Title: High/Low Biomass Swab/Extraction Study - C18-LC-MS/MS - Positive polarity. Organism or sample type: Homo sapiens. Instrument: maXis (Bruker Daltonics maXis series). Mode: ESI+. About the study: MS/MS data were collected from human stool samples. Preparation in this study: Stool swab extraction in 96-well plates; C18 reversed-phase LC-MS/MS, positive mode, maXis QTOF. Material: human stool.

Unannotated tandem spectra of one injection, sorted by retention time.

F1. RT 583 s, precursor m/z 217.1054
over 30%: 217.1064 | 10 to 30%: 148.9316 198.1318 80.9457 158.0668 101.0613 87.0491 156.1256 | up to 10%: 200.1210 158.9580 186.0908 189.1135 116.8589

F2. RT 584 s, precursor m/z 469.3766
over 30%: 469.3769 | 10 to 30%: 104.9718 287.1717 261.1037 172.0979 403.8943 129.1006 163.1080 239.1282 277.1668 230.1898 409.1818 425.1644 359.2360 125.9417 254.0944 155.0541 215.0715

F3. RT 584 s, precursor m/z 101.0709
over 30%: 101.0704 | up to 10%: 90.7057

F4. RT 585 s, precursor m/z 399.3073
over 30%: 399.3077 | 10 to 30%: 269.9556 184.8910 397.1857 149.0697 230.9807 367.7571 397.2174 172.1344 255.0587 172.1036 157.1032 190.9001 381.2460 395.7289 284.2586 87.0434 261.1209

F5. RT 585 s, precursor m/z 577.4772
over 30%: 577.4816 337.1026 365.1378 575.4152 261.1076 | 10 to 30%: 338.1048 321.2339 262.1062 262.1341 149.0771 299.2601 354.1521 207.1339 125.1309 227.2253 381.1919 337.1983 511.2745

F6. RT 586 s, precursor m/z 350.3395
over 30%: 350.3416 151.0990 | 10 to 30%: 322.3094 338.7510 141.1301 348.1798 113.1258 314.9985 123.1217 203.0878 224.0685 234.9258 156.1553 282.0040 111.1195 170.1267 307.1891 190.1182

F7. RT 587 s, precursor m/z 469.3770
over 30%: 469.3791 | 10 to 30%: 337.1038 104.9696 261.1039 299.1581 219.1732 287.1701 225.0816 407.2541 467.3622 300.9627 344.2107 249.1465 172.1010 299.2647 176.0881 288.1952 129.1030

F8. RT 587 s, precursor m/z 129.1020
over 30%: 129.1019 87.0565

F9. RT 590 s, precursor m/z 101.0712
over 30%: 101.0716 | 10 to 30%: 82.9380 | up to 10%: 94.0672

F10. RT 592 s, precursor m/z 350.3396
over 30%: 350.3432 111.1174 333.2011 | 10 to 30%: 238.2530 333.8836 179.1405 90.9749 80.9493 325.1964 290.0029 281.1433 321.3287 111.1404 205.2013 253.2144 333.3191 334.1488 232.0731

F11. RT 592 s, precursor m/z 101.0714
over 30%: 101.0708 | 10 to 30%: 93.8630 94.6467 | up to 10%: 77.3448

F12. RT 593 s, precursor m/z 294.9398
over 30%: 226.9503 158.9644 90.9767 279.1505 149.1357 215.0925 | 10 to 30%: 106.9984 185.0889 172.1062 172.0827 219.0735 236.0276 266.2841 293.1233 203.2469 293.1709 111.1176 184.1650
